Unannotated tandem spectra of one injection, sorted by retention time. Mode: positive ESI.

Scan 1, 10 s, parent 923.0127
259.928	13
565.968	41
677.972	35
678.995	11
789.988	48
790.105	18
923.008	100

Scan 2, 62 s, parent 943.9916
433.478	6
451.481	8
473.014	7
489.494	7
512.109	11
547.508	7
579.615	7
636.102	8
697.693	7
943.991	100

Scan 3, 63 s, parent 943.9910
251.088	6
293.138	6
405.996	7
458.057	6
507.495	9
545.960	8
618.847	6
710.436	9
902.006	13
943.983	100

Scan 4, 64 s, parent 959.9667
249.101	12
372.942	12
480.472	15
571.097	12
603.912	12
654.887	12
752.971	12
830.036	12
907.803	13
957.986	100

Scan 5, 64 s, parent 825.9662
243.894	3
397.003	4
428.044	4
571.593	4
611.158	3
649.934	5
656.396	3
693.943	4
822.007	7
825.970	100

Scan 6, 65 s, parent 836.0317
442.833	12
495.039	12
566.224	13
601.797	11
649.954	12
784.453	14
807.997	100
808.080	14
808.998	46
836.032	59

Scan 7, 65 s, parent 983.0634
531.010	7
549.979	13
638.494	7
639.969	9
754.385	7
829.969	7
851.965	10
922.016	100
923.014	26
924.034	9

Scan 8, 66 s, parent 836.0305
189.045	13
324.108	11
517.455	11
576.449	16
579.676	12
644.787	11
699.936	11
807.998	96
809.997	11
836.037	100

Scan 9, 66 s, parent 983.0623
175.034	13
223.061	10
324.975	11
527.084	10
548.889	13
654.405	10
668.478	12
737.483	13
922.011	100
923.001	43

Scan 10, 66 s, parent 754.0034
228.996	9
266.079	9
390.092	11
436.037	9
476.978	10
478.033	10
635.269	9
711.963	100
713.955	63
714.959	10

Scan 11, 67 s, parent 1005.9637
187.055	16
436.484	17
464.472	18
547.498	17
726.056	13
808.034	19
922.005	20
943.996	58
955.991	14
1005.960	100

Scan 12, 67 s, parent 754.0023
448.939	7
560.551	7
579.939	13
580.946	12
597.949	8
655.146	8
675.963	8
711.954	100
713.947	43
730.947	8

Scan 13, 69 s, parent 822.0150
189.011	12
326.048	13
365.119	13
392.128	18
410.990	13
478.185	13
577.962	16
581.933	13
666.195	12
822.016	100

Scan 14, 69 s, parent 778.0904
200.891	10
400.141	9
420.885	9
463.557	12
526.925	11
528.114	10
549.953	11
570.900	10
597.002	11
693.991	100

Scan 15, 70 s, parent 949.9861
432.016	17
493.522	18
704.049	25
763.491	17
792.982	17
794.312	18
922.006	100
923.015	20
940.989	31
946.007	17

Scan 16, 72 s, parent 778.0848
241.142	12
458.752	13
502.170	13
562.060	14
585.019	11
619.818	12
693.987	100
695.013	12
735.932	16
746.168	11

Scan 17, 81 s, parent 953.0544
442.983	18
455.942	14
480.981	17
655.058	18
719.933	16
773.001	18
880.007	19
922.011	100
922.143	15
923.013	21

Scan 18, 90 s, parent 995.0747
403.032	9
419.976	12
564.945	9
645.390	9
645.459	9
681.102	8
707.169	8
760.258	9
922.015	100
923.010	46

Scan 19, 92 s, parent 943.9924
342.007	6
403.010	8
480.486	12
489.471	8
560.991	6
671.336	7
749.020	7
902.010	7
940.868	7
943.995	100

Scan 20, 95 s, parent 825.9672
189.029	3
211.059	3
493.957	4
579.961	4
581.926	6
585.918	4
648.144	3
822.028	8
823.016	4
825.968	100

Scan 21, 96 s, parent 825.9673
466.993	4
503.753	3
581.437	3
590.036	3
602.984	3
653.026	3
743.175	3
822.034	8
823.028	4
825.968	100

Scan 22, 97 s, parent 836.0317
220.933	8
300.059	8
486.842	9
547.044	7
601.012	8
623.021	7
631.484	8
807.997	100
809.024	8
836.036	52

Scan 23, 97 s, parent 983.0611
223.092	8
386.476	9
651.905	10
659.924	8
715.891	11
794.524	10
807.508	8
922.023	100
923.002	18
943.987	28

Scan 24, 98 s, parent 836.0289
268.993	11
477.456	22
497.027	18
536.964	14
599.170	17
661.972	14
678.566	16
807.998	100
809.014	15
836.032	97

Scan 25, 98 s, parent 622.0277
327.166	13
351.959	12
369.171	12
438.945	11
467.033	12
477.984	19
502.853	12
540.005	36
541.037	13
622.031	100

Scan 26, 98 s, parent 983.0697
299.071	9
442.518	9
572.920	8
680.861	8
681.918	8
807.993	8
922.012	100
923.009	17
924.018	8
943.992	10

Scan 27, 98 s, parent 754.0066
241.145	9
382.086	6
463.006	6
502.047	5
520.966	6
662.929	6
711.957	100
712.958	16
713.958	33
714.964	8

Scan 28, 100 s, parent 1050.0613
449.543	20
562.046	17
649.839	21
701.506	17
774.862	17
847.931	17
922.009	100
923.007	24
943.974	17
1005.967	20

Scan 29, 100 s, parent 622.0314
221.032	10
331.966	13
378.969	11
393.980	16
446.023	10
453.945	11
455.990	12
540.002	14
558.047	11
622.032	100

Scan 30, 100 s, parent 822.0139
245.887	19
292.131	20
519.210	17
525.006	15
551.080	17
580.498	21
593.887	21
621.053	15
705.968	16
822.014	100

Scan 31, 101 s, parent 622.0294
272.033	7
296.015	7
297.193	7
412.993	6
424.505	11
477.986	9
536.489	8
540.012	10
558.011	7
622.032	100

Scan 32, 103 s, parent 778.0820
284.018	11
337.900	11
372.814	9
410.991	11
439.015	13
548.993	13
568.026	12
648.900	16
693.990	100
694.996	20

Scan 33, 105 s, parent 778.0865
249.113	19
393.949	18
420.911	16
485.165	15
523.971	15
553.171	20
568.553	23
672.137	17
693.989	100
694.995	16

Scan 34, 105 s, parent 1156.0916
551.164	24
736.938	24
753.755	18
800.805	14
809.583	18
843.916	19
882.884	14
922.005	19
943.990	100
945.312	14

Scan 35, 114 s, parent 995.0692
533.516	12
637.956	9
656.854	9
713.106	11
714.846	10
779.010	10
824.061	15
909.117	10
922.013	100
923.000	30

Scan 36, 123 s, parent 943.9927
226.099	7
389.187	4
395.481	5
480.483	9
498.485	6
508.013	8
664.586	8
769.956	5
902.014	13
943.994	100

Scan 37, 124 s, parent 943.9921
451.504	11
480.499	9
498.997	5
561.182	6
681.938	6
725.833	5
833.639	6
902.031	6
902.987	7
943.988	100

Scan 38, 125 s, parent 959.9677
460.134	13
480.489	9
499.968	8
517.515	11
558.012	11
637.968	12
672.449	8
719.127	8
761.031	7
957.991	100

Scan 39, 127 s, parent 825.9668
296.120	5
333.005	4
578.021	4
581.937	4
593.812	5
609.964	4
613.483	4
693.910	4
822.019	8
825.968	100

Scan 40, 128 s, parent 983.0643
421.074	11
444.508	11
740.982	7
755.163	9
922.008	100
922.070	19
923.018	24
923.360	8
924.008	17
943.994	23

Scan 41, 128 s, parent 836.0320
263.087	12
263.134	15
572.970	12
609.554	16
662.043	12
676.978	12
691.991	15
808.005	97
809.018	11
836.031	100

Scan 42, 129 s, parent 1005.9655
585.040	12
627.073	9
680.041	9
751.932	9
762.855	8
922.014	26
943.990	37
945.003	13
969.263	9
1005.961	100

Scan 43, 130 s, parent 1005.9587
433.476	10
482.060	10
625.013	12
727.057	9
766.507	10
796.977	9
810.970	9
922.028	14
943.984	56
1005.963	100

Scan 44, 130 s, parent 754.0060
246.882	16
380.844	12
485.584	17
559.933	14
581.974	11
592.030	13
711.962	100
712.956	21
712.983	18
713.961	42

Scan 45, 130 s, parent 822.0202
333.946	11
335.047	11
357.031	10
571.879	10
573.800	13
578.134	12
588.775	10
761.143	13
763.024	12
822.014	100

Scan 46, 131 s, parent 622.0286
168.003	15
326.076	16
328.100	15
331.008	14
350.983	14
372.999	11
388.985	10
461.086	11
558.013	11
622.032	100

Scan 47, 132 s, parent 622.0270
275.034	15
309.033	10
350.983	11
363.076	16
393.963	15
475.944	12
477.995	11
540.000	10
565.069	10
622.032	100

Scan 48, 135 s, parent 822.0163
283.051	7
320.104	8
334.216	9
442.065	8
503.044	12
564.166	8
565.994	9
655.993	9
691.006	7
822.011	100

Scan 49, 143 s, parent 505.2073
221.032	12
224.030	11
227.047	12
227.125	100
228.135	9
287.075	11
304.075	9
347.024	11
366.121	9
394.989	11

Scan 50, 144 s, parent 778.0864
225.112	24
267.006	15
268.980	18
455.082	17
505.544	19
525.131	16
602.886	15
635.811	17
693.989	100
695.994	16

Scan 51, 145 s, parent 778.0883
228.050	16
248.011	15
253.096	13
295.190	13
456.027	11
456.958	11
509.087	14
573.008	13
575.958	13
693.996	100

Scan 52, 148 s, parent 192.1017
174.112	57
178.006	100

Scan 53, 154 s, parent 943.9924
358.107	17
424.480	19
474.892	17
498.490	30
507.493	21
626.074	17
628.036	18
629.037	18
789.082	19
943.985	100

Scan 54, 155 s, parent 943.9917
442.498	19
447.673	18
480.478	16
502.059	25
645.053	18
657.961	16
691.181	18
760.120	17
782.155	18
943.984	100

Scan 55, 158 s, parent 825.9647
223.060	7
289.110	6
366.131	6
440.132	5
500.118	6
556.947	7
663.131	6
684.099	5
822.014	9
825.969	100

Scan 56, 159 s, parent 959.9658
247.094	14
302.076	13
337.109	15
379.998	20
442.511	16
576.062	15
585.132	14
614.199	18
625.049	13
957.995	100

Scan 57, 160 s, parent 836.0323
321.019	14
325.204	15
400.033	14
433.104	16
523.076	14
684.599	14
735.027	14
808.003	64
809.044	24
836.027	100

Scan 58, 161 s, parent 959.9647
302.076	10
403.113	14
424.475	11
442.997	11
451.480	9
508.060	9
558.574	9
714.994	9
729.975	10
957.994	100

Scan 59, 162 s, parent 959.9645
395.126	11
433.489	11
477.090	11
481.175	10
491.483	13
564.983	11
624.030	11
734.938	15
871.026	12
957.990	100

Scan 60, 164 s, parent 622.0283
269.939	17
352.106	19
368.230	20
371.069	17
473.120	16
479.877	14
506.226	15
541.211	14
558.019	21
622.029	100

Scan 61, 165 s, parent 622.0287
243.103	17
319.108	13
327.072	15
337.115	20
373.133	16
421.143	14
476.003	13
480.050	13
541.017	15
622.026	100

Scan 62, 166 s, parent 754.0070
263.063	9
291.017	11
410.072	12
420.030	11
459.070	9
471.061	11
711.953	100
712.939	16
713.972	15
725.074	9

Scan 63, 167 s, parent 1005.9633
191.074	12
466.151	14
479.019	12
529.071	13
675.099	16
695.011	12
716.706	12
922.000	20
944.004	22
1005.965	100

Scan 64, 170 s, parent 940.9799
209.071	70
366.129	75
422.134	70
438.131	58
498.490	100
522.169	72
584.091	68
622.099	60
771.710	58
895.426	66

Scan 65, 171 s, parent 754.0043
269.066	14
369.198	15
373.031	12
402.039	14
403.032	12
707.995	13
711.962	82
712.964	36
713.953	100
715.198	14

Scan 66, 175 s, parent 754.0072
205.059	10
409.116	17
427.127	11
431.037	11
609.009	11
613.120	13
647.165	12
711.957	100
712.961	21
713.964	29

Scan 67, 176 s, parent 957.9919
306.083	12
387.064	9
481.130	9
533.018	11
535.261	10
556.004	10
660.666	9
724.119	10
922.033	10
957.983	100

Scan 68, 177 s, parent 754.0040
361.154	9
403.041	10
491.238	9
501.281	9
516.594	10
579.955	11
635.731	12
711.963	100
712.976	15
713.961	27

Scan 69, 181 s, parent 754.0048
300.160	14
470.403	12
535.004	11
543.150	11
599.936	12
637.312	14
708.094	14
711.958	100
712.961	14
713.953	23

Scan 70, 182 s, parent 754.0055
213.085	10
231.032	12
238.149	11
341.946	10
356.077	14
434.084	10
445.964	11
711.956	100
712.942	14
713.960	28

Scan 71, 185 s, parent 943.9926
183.031	22
335.022	30
353.168	20
368.973	23
485.085	20
620.266	21
728.164	22
857.136	20
922.020	23
943.989	100

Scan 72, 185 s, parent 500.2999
208.122	13
222.093	12
225.078	16
244.124	15
350.197	12
365.183	12
394.109	15
482.288	22
498.231	13
500.304	100

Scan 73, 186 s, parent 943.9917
371.173	15
383.067	13
442.984	16
445.128	13
499.005	14
507.499	21
545.168	15
652.096	14
674.061	14
943.996	100

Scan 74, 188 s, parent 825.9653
179.104	5
389.144	6
515.081	5
591.138	6
610.039	6
687.972	4
759.084	4
822.029	9
823.001	7
825.967	100

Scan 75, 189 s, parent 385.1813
197.093	15
202.079	13
213.138	20
217.167	16
299.199	13
329.180	14
341.196	15
368.201	16
383.206	14
385.184	100

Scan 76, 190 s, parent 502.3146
233.124	9
247.106	9
265.151	12
302.998	9
333.242	10
364.193	11
438.318	11
484.308	30
485.300	18
502.314	100

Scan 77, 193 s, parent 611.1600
293.111	8
303.052	100
304.053	27
369.115	7
384.111	10
420.421	9
425.095	9
437.071	9
475.207	10
564.526	8

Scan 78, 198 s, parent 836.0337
403.180	15
461.106	26
488.065	15
533.112	17
592.283	15
613.751	16
636.582	15
807.999	100
809.003	37
836.033	49

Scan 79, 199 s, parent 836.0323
269.102	13
361.004	13
421.156	13
495.202	13
514.190	13
532.130	13
603.152	12
808.004	100
809.000	23
836.024	52

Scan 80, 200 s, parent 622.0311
321.062	16
346.763	17
363.141	15
395.176	19
415.968	18
475.997	18
478.001	15
541.230	18
552.018	15
622.029	100

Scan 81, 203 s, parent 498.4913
191.099	74
205.125	73
248.141	100
265.105	77
322.141	65
335.207	68
395.177	71
405.255	65
439.203	80
446.041	80

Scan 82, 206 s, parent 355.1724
175.108	7
183.109	10
194.116	7
201.072	6
243.079	6
271.137	8
331.210	8
353.193	6
353.231	6
355.173	100

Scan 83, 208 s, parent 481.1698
177.034	20
285.100	20
285.176	18
354.073	20
367.044	19
373.207	19
395.206	19
409.214	28
466.290	25
481.170	100

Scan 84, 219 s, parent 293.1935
164.087	19
212.096	41
217.085	17
224.083	22
230.106	100
239.102	22
248.118	46
249.114	17
257.116	21
258.116	19

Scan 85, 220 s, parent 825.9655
301.208	9
381.170	13
411.276	9
429.241	12
482.102	9
504.117	10
606.102	9
822.019	20
823.013	10
825.967	100

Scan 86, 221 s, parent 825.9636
243.107	6
251.136	5
319.010	4
361.087	5
489.225	4
564.734	5
582.547	4
596.704	6
628.229	4
825.969	100

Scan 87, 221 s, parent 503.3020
185.124	46
207.101	46
217.126	100
228.271	50
243.113	54
267.181	44
359.194	76
397.234	42
486.288	49
503.307	51

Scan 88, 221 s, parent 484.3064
213.093	13
219.095	9
225.079	7
249.025	8
285.112	8
385.257	8
466.290	18
467.279	11
482.285	16
484.306	100

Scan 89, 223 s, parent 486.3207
184.073	11
193.121	12
289.177	13
329.210	12
355.209	11
407.276	12
466.286	18
469.303	13
484.305	36
486.321	100

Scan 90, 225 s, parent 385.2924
183.048	11
207.035	19
227.141	10
274.345	11
290.054	10
299.129	14
301.144	12
383.199	18
383.236	13
385.291	100

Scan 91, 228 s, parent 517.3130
181.088	14
195.116	16
199.105	23
201.163	21
243.115	15
455.270	19
463.261	15
499.308	29
515.306	14
517.312	100

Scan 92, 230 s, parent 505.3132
189.127	22
193.124	27
217.126	25
235.088	20
249.114	19
311.197	19
317.235	21
455.242	19
502.351	100
503.359	61

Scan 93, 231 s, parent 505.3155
183.113	26
217.120	33
225.166	26
337.212	25
361.195	26
450.264	28
469.314	36
502.355	100
503.304	34
503.356	81

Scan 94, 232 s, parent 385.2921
173.133	14
187.110	17
229.026	14
229.201	15
231.095	25
233.123	14
249.113	17
287.098	13
383.246	15
385.298	100

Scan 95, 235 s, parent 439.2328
199.121	9
203.047	8
253.093	12
259.161	9
277.170	12
285.129	10
301.138	8
369.124	9
437.223	11
439.229	100

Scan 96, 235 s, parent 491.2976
183.120	10
185.092	12
191.067	10
215.146	9
227.100	9
245.109	10
287.054	100
293.129	13
343.233	11
359.146	9

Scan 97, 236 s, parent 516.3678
171.081	7
199.144	10
246.164	6
249.160	8
407.290	7
452.316	7
481.295	8
484.339	8
499.268	7
516.369	100

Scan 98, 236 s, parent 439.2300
231.135	15
251.125	18
267.207	14
279.171	17
325.183	23
337.099	14
369.198	19
397.148	16
407.219	15
439.234	100

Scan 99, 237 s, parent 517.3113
187.151	87
189.125	68
203.144	91
213.163	73
217.126	100
231.135	99
243.104	66
447.208	66
471.309	71
481.301	79

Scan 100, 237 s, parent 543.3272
192.071	11
276.153	11
279.129	11
395.257	12
395.483	11
483.088	11
511.114	11
525.316	17
541.296	38
543.325	100

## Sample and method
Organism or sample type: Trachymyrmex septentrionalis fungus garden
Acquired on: maXis
Study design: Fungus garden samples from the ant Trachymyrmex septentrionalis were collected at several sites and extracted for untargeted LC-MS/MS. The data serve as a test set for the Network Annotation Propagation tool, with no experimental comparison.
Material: fungus garden
Extract: dichloromethane/methanol
Method: C18 reversed phase, ESI, maXis Q-TOF
Title: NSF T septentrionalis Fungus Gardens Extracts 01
